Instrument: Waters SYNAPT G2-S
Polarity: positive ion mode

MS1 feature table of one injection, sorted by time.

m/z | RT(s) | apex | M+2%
137.060 | 237 | 2.7e4 | -
251.126 | 237 | 1.7e4 | -
215.106 | 237 | 1.7e4 | -
189.091 | 237 | 1.3e4 | -
131.049 | 237 | 1.2e4 | -
425.142 | 237 | 1.2e4 | -
379.135 | 237 | 6.6e3 | -
407.131 | 237 | 5.4e3 | -
274.201 | 242 | 3.8e4 | -
284.185 | 242 | 9.5e3 | -
191.143 | 242 | 6.1e3 | -
342.227 | 242 | 5.7e3 | -
211.132 | 246 | 8.6e3 | -
193.122 | 246 | 7.2e3 | -
311.146 | 250 | 1.6e5 | -
471.182 | 250 | 2.8e4 | -
253.143 | 250 | 2.3e4 | -
327.113 | 250 | 1.6e4 | -
235.132 | 250 | 1.6e4 | -
339.177 | 250 | 8.3e3 | -
217.122 | 250 | 6.0e3 | -
219.138 | 250 | 5.3e3 | -
233.076 | 254 | 4.9e4 | -
211.094 | 254 | 4.7e4 | -
369.151 | 254 | 2.3e4 | -
293.137 | 254 | 1.7e4 | -
295.151 | 254 | 1.7e4 | -
297.166 | 254 | 1.4e4 | -
333.129 | 254 | 1.4e4 | -
358.221 | 254 | 9.2e3 | -
329.214 | 254 | 7.6e3 | -
326.196 | 254 | 7.4e3 | -
287.087 | 254 | 7.3e3 | -
249.110 | 254 | 6.5e3 | -
399.161 | 254 | 6.2e3 | -
265.104 | 259 | 2.6e4 | -
457.202 | 259 | 7.0e3 | -
227.126 | 259 | 6.1e3 | -
274.201 | 262 | 3.6e4 | -
397.145 | 262 | 7.0e3 | -
